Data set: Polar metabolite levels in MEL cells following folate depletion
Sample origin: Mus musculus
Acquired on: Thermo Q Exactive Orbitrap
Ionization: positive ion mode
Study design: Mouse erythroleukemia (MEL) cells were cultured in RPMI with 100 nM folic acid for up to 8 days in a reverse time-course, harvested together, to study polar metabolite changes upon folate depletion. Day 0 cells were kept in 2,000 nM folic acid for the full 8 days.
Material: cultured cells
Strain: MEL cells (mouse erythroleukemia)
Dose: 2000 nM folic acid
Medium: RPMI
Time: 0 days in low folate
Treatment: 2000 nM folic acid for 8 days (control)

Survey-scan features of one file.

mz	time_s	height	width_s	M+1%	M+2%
269.088	362	3.3e5	20	-	-
252.102	362	2.0e5	10	-	-
134.106	362	1.8e5	16	-	-
162.020	362	1.2e5	27	-	-
245.233	362	8.3e4	9	-	-
184.133	362	7.5e4	10	-	-
368.425	362	6.9e4	17	-	-
201.123	362	6.5e4	13	-	-
160.181	362	6.1e4	19	-	-
132.142	362	5.8e4	13	-	-
772.585	362	5.7e4	10	-	-
91.743	363	9.1e4	10	-	-
648.462	363	6.7e4	11	-	-
354.124	363	6.7e4	4	-	-
272.138	363	6.5e4	10	-	-
216.196	363	6.0e4	6	-	-
517.421	363	5.8e4	16	-	-
137.046	365	5.1e5	21	-	-
176.114	365	8.5e4	10	-	-
808.583	365	8.1e4	13	-	-
377.251	365	7.7e4	4	-	-
172.153	365	7.0e4	7	-	-
354.285	365	5.8e4	7	-	-
162.084	366	3.0e5	6	-	-
291.070	366	1.7e5	14	-	-
469.436	366	1.6e5	20	-	-
183.102	366	6.1e4	9	-	-
257.222	366	5.9e4	7	-	-
306.181	366	5.7e4	4	-	-
114.055	367	1.6e5	72	-	-
280.150	367	1.0e5	16	-	-
257.074	367	6.7e4	7	-	-
314.146	369	1.1e5	12	-	-
774.634	369	6.2e4	11	-	-
257.152	369	5.9e4	9	-	-
157.170	369	5.9e4	7	-	-
132.109	370	1.0e5	9	-	-
252.119	370	6.4e4	16	-	-
172.097	372	7.0e4	7	-	-
183.149	372	6.8e4	26	-	-
170.117	372	6.7e4	13	-	-
123.040	372	6.4e4	67	-	-
132.107	373	8.3e4	6	-	-
200.128	373	7.0e4	17	-	-
302.232	373	6.7e4	20	-	-
734.564	373	6.3e4	9	-	-
205.086	373	5.8e4	11	-	-
228.232	375	7.4e4	68	-	-
184.133	375	6.6e4	14	-	-
155.054	375	6.5e4	9	-	-
383.399	377	6.9e5	61	-	-
235.092	377	3.2e5	45	-	-
215.016	377	6.0e4	27	-	-
155.154	379	1.4e5	22	-	-
120.065	379	7.0e4	58	-	-
207.061	380	3.6e5	42	-	-
185.165	380	2.3e5	68	-	-
203.103	380	2.1e5	24	-	-
162.112	380	1.6e5	20	-	-
223.129	380	1.0e5	12	-	-
139.050	380	7.1e4	6	-	-
151.057	380	6.9e4	9	-	-
156.987	380	6.6e4	68	-	-
210.061	382	6.1e5	32	7	-
199.107	382	5.2e5	20	-	-
182.190	382	2.3e5	29	-	-
215.131	382	1.2e5	19	-	-
157.071	382	1.2e5	23	-	-
140.044	382	1.2e5	22	-	-
150.052	382	8.5e4	10	-	-
236.998	382	7.7e4	66	-	-
295.023	382	7.7e4	23	-	-
136.022	382	6.9e4	54	-	-
214.127	382	6.5e4	35	-	-
150.064	382	6.2e4	7	-	-
133.032	383	7.8e5	23	6	-
151.062	383	5.9e5	23	-	-
104.053	383	2.0e5	22	-	-
234.982	383	1.3e5	69	-	-
156.065	385	9.4e4	16	-	-
159.092	385	7.7e4	23	-	-
154.056	386	2.1e5	25	-	-
238.092	386	1.3e5	23	-	-
155.075	386	1.1e5	22	-	-
151.057	386	9.2e4	7	-	-
102.055	386	7.4e4	60	-	-
253.997	386	6.4e4	4	-	-
155.069	388	6.1e5	22	-	-
158.068	388	6.1e5	22	-	-
152.054	388	5.4e5	23	-	-
148.043	388	2.0e5	24	-	-
232.092	388	1.4e5	17	-	-
160.152	388	7.8e4	68	-	-
157.078	388	6.2e4	12	-	-
706.536	388	5.9e4	14	-	-
426.187	388	5.7e4	9	-	-
109.063	389	2.3e5	20	-	-
371.147	389	1.4e5	13	19	-
162.998	389	1.3e5	72	-	-
151.057	389	8.0e4	6	-	-
353.191	389	7.2e4	7	-	-
448.991	389	6.7e4	34	-	-
125.107	389	6.3e4	69	-	-
377.162	391	1.4e5	14	7	-
283.123	392	1.4e5	18	-	-
163.133	392	6.1e4	50	-	-
245.160	392	6.0e4	13	-	-
168.065	393	1.3e5	23	-	-
325.160	393	1.1e5	19	-	-
384.403	394	1.9e5	59	-	-
138.055	395	4.2e5	23	-	-
365.172	395	2.2e5	16	18	-
245.082	395	1.2e5	19	-	-
248.094	395	8.3e4	19	-	-
428.084	395	7.8e4	3	-	-
144.065	396	3.2e5	22	-	-
310.196	396	7.8e4	17	-	-
371.128	398	4.0e5	19	11	-
260.053	398	3.3e5	19	10	8
293.151	398	2.0e5	19	15	-
370.132	398	1.1e5	20	-	-
230.083	398	8.5e4	17	-	-
292.155	398	6.8e4	19	-	-
326.070	398	6.1e4	21	-	-
348.052	398	6.0e4	13	-	-
467.167	398	5.9e4	16	-	-
96.081	398	5.8e4	34	-	-
126.055	399	1.5e5	28	-	-
184.133	399	5.9e4	16	-	-
246.094	401	2.2e5	17	-	-
151.096	401	1.2e5	68	-	-
194.102	401	7.7e4	16	-	-
147.076	402	8.8e4	19	-	-
118.123	403	1.1e5	19	-	-
90.091	405	1.5e5	26	-	-
166.107	406	3.5e5	16	-	-
185.184	406	1.7e5	147	-	-
178.123	409	2.5e5	25	-	-
190.012	411	2.6e5	16	-	-
318.129	411	1.8e5	18	14	-
257.152	411	5.7e4	12	-	-
197.114	412	1.8e5	15	-	-
240.156	412	9.9e4	13	-	-
153.054	412	5.9e4	15	-	-
156.149	417	3.2e5	257	-	-
203.139	417	1.0e5	18	-	-
157.170	417	7.4e4	56	-	-
129.102	418	1.6e5	19	-	-
286.661	418	1.4e5	8	21	-
429.245	418	1.3e5	18	22	-
229.154	418	7.3e4	36	-	-
161.165	418	6.8e4	28	-	-
168.077	419	1.3e5	19	-	-
158.154	421	7.0e5	29	-	-
189.179	421	1.9e5	155	-	-
128.953	421	1.5e5	33	-	-
177.088	421	1.2e5	18	-	-
182.032	421	8.3e4	28	-	-
117.139	421	8.0e4	47	-	-
245.149	421	6.7e4	68	-	-
237.108	423	5.0e5	56	-	-
141.139	423	3.7e5	370	-	-
212.118	423	1.6e5	28	-	-
142.035	423	1.1e5	30	-	-
198.087	423	9.4e4	16	-	-
328.160	423	5.9e4	8	-	-
273.048	426	1.0e5	15	-	-
222.055	426	7.4e4	35	-	-
159.157	426	5.9e4	29	-	-
280.150	427	1.4e5	16	-	-
264.155	428	5.5e5	12	11	-
165.051	428	5.2e5	33	11	13
89.107	428	4.0e5	57	-	-
232.042	428	2.8e5	58	-	-
124.024	428	2.1e5	27	-	-
241.079	428	2.0e5	12	-	-
257.074	428	1.8e5	17	-	-
245.233	428	1.7e5	29	-	-
158.012	428	1.6e5	27	-	-
186.196	428	1.4e5	63	-	-
230.006	428	1.2e5	36	-	-
129.139	428	1.2e5	26	-	-
151.012	428	1.0e5	68	-	-
202.071	428	8.3e4	9	-	-
315.172	428	8.2e4	10	-	-
184.060	428	7.9e4	15	-	-
263.146	428	7.2e4	19	-	-
199.001	428	6.4e4	23	-	-
204.995	428	6.3e4	26	-	-
196.004	428	6.1e4	34	-	-
274.106	428	6.0e4	17	-	-
324.129	428	5.8e4	12	-	-
214.032	430	3.3e5	39	-	-
149.013	430	2.0e5	70	-	-
98.975	430	1.9e5	28	-	-
371.192	430	1.5e5	9	-	-
240.207	430	7.2e4	12	-	-
186.160	430	6.4e4	24	-	-
367.197	431	1.1e5	8	-	-
234.144	432	8.0e5	9	-	-
172.060	432	6.5e5	9	-	-
227.064	432	6.4e5	9	-	-
211.069	432	5.7e5	9	-	-
230.186	432	2.6e5	16	-	-
164.092	432	2.5e5	12	-	-
170.081	432	1.7e5	9	-	-
171.076	432	1.6e5	7	-	-
346.054	432	1.6e5	8	-	-
84.044	432	1.2e5	12	-	-
219.080	432	1.2e5	12	-	-
235.913	432	1.1e5	21	-	-
253.129	432	1.1e5	9	-	-
341.182	432	1.0e5	9	-	-
360.977	432	8.7e4	75	-	-
304.175	432	8.1e4	10	-	-
429.197	432	7.1e4	7	-	-
281.076	432	6.4e4	9	-	-
251.069	432	6.3e4	7	-	-
312.165	432	5.8e4	9	-	-
312.120	432	5.8e4	9	-	-
396.087	432	5.7e4	9	-	-
250.139	434	7.0e5	7	12	-
374.105	434	2.5e5	8	17	-
327.166	434	1.9e5	8	-	-
176.038	435	7.0e5	9	-	-
304.150	435	5.8e5	6	-	-
188.055	435	4.9e5	11	-	-
148.060	435	3.4e5	11	-	-
261.144	435	3.1e5	8	-	-
316.102	435	2.8e5	8	-	-
334.113	435	2.7e5	8	14	-
397.181	435	2.5e5	8	-	-
191.103	435	2.3e5	9	-	-
146.027	435	1.9e5	11	-	-
357.176	435	1.8e5	8	-	-
284.134	435	1.5e5	6	-	-
170.092	435	1.3e5	11	-	-
251.123	435	9.7e4	6	-	-
147.076	435	9.6e4	9	-	-
246.133	435	9.4e4	14	-	-
334.160	435	7.5e4	9	-	-
420.124	435	7.2e4	13	-	-
364.125	435	6.7e4	7	-	-
359.156	435	6.6e4	7	-	-
146.081	435	6.1e4	18	-	-
320.145	436	3.4e5	6	-	-
311.087	436	1.9e5	8	-	-
288.203	436	1.0e5	14	-	-
72.081	437	7.1e5	30	-	-
123.097	437	3.3e5	9	-	-
358.980	437	2.5e5	34	-	-
144.138	437	1.8e5	22	-	-
148.097	437	1.7e5	39	-	-
467.187	437	1.6e5	7	-	-
267.120	437	1.1e5	6	-	-
103.955	437	1.0e5	31	-	-
355.116	437	7.8e4	9	-	-
253.103	437	7.7e4	14	-	-
284.099	437	7.4e4	9	-	-
255.008	437	7.4e4	9	-	-
292.175	437	6.1e4	7	-	-
280.162	437	5.7e4	7	-	-
336.310	438	8.9e4	11	-	-
403.229	438	6.2e4	14	-	-
210.196	439	7.6e5	41	-	-
157.134	439	6.3e5	333	-	-
244.094	439	6.2e5	14	-	-
199.180	439	2.4e5	322	-	-
415.042	439	2.3e5	177	-	-
191.066	439	1.6e5	16	-	-
300.201	439	1.6e5	11	-	-
250.051	439	1.5e5	5	-	-
329.097	439	1.5e5	16	-	-
310.176	439	1.4e5	10	-	-
358.107	439	1.2e5	7	-	-
343.174	439	1.1e5	7	-	-
452.393	439	1.0e5	7	-	-
277.199	439	8.9e4	9	-	-
380.336	439	8.6e4	7	-	-
281.174	439	8.5e4	7	-	-
252.144	439	7.8e4	15	-	-
260.196	439	7.7e4	11	-	-
258.072	439	6.7e4	7	-	-
454.408	439	6.7e4	11	-	-
407.177	439	6.5e4	6	-	-
260.149	439	6.3e4	10	-	-
279.093	439	6.2e4	58	-	-
158.045	442	6.0e5	11	-	-
221.017	442	5.0e5	23	-	-
343.259	442	4.0e5	16	-	-
354.202	442	3.8e5	21	23	-
732.552	442	3.4e5	32	41	-
264.107	442	1.2e5	7	-	-
295.226	442	1.1e5	11	-	-
292.113	442	1.0e5	7	-	-
354.285	442	1.0e5	7	-	-
408.367	442	9.6e4	7	-	-
269.211	442	9.3e4	7	-	-
314.268	442	9.0e4	7	-	-
343.295	442	8.7e4	7	-	-
281.112	442	8.7e4	10	-	-
534.378	442	8.5e4	7	-	-
428.205	442	8.4e4	7	-	-
315.227	442	7.7e4	7	-	-
217.118	444	6.5e5	27	-	-
758.566	444	2.9e5	18	-	-
290.134	444	2.7e5	9	-	-
195.044	444	1.9e5	16	-	-
262.091	444	1.8e5	19	-	-
256.175	444	1.6e5	17	-	-
444.331	444	1.3e5	7	-	-
442.243	444	1.1e5	10	8	-
297.079	444	1.1e5	7	-	-
308.116	444	1.1e5	7	-	-
468.388	444	1.1e5	7	-	-
283.132	444	1.0e5	7	-	-
281.136	444	1.0e5	7	-	-
414.247	444	9.8e4	11	-	-
359.180	444	9.7e4	7	-	-
255.009	444	9.4e4	7	-	-
284.206	444	9.3e4	7	-	-
260.185	444	8.5e4	7	-	-
160.034	446	4.7e5	16	-	-
761.586	446	2.8e5	23	-	-
501.389	446	2.3e5	19	-	-
212.212	446	2.1e5	95	-	-
378.132	446	1.7e5	17	-	-
308.090	446	1.5e5	7	-	-
457.111	446	1.4e5	11	-	-
471.105	446	1.3e5	19	-	-
356.122	446	1.3e5	7	-	-
352.061	446	1.2e5	11	-	-
253.116	446	1.2e5	7	-	-
333.171	446	1.1e5	7	-	-
405.298	446	1.1e5	7	-	-
306.083	446	1.0e5	7	-	-
368.166	446	1.0e5	7	-	-
228.086	448	8.0e5	11	-	-
130.159	448	7.0e5	90	-	-
307.113	448	6.5e5	5	-	-
236.070	448	4.3e5	9	-	-
237.148	448	4.3e5	11	-	-
121.087	448	3.3e5	16	-	-
124.087	448	2.8e5	16	-	-
245.113	448	2.8e5	18	-	-
506.347	448	2.4e5	16	12	-
116.154	448	2.3e5	14	-	-
170.096	448	2.2e5	157	-	-
532.384	448	2.0e5	10	-	-
498.281	448	1.9e5	7	-	-
326.018	448	1.8e5	7	-	-
359.253	448	1.7e5	11	4	-
384.144	448	1.7e5	9	7	-
310.107	448	1.7e5	9	-	-
290.269	448	1.5e5	7	-	-
530.274	448	1.5e5	7	-	-
398.203	448	1.2e5	7	-	-
451.006	448	1.2e5	11	-	-
276.107	448	1.2e5	14	-	-
538.164	448	1.1e5	7	-	-
360.977	448	1.1e5	7	-	-
408.368	448	1.1e5	7	-	-
421.335	448	9.9e4	7	-	-
271.226	448	9.8e4	7	-	-
434.141	448	9.3e4	7	-	-
786.163	451	6.0e5	21	51	-
154.044	451	4.9e5	157	-	-
116.652	451	2.3e5	7	-	-
347.155	451	2.2e5	6	-	-
514.314	451	1.4e5	7	9	-
332.330	451	1.2e5	7	-	-
256.175	451	1.1e5	13	-	-
409.269	451	8.5e4	11	-	-
512.415	451	8.5e4	14	-	-
189.123	453	6.9e5	16	-	-
194.102	453	4.8e5	16	-	-
246.097	453	2.5e5	18	-	-
144.138	453	1.8e5	11	-	-
328.161	453	1.7e5	7	-	-
257.124	453	1.2e5	16	-	-
277.150	453	9.7e4	7	-	-
379.136	453	9.6e4	6	-	-
352.320	453	9.6e4	9	-	-
415.211	453	9.4e4	9	-	-
354.284	453	9.2e4	7	-	-
269.211	453	9.2e4	7	-	-
502.393	453	9.0e4	7	-	-
314.146	453	8.8e4	7	-	-
354.984	453	8.7e4	7	-	-
444.331	453	8.6e4	7	-	-
416.265	453	8.4e4	7	-	-
424.363	453	8.1e4	16	-	-
344.228	453	7.8e4	14	-	-
267.195	453	7.2e4	7	-	-
308.116	453	6.7e4	7	-	-
194.118	455	4.3e5	221	-	-
453.404	455	2.7e5	15	-	-
232.093	455	2.3e5	11	-	-
417.040	455	1.4e5	59	-	-
428.239	455	1.1e5	7	-	-
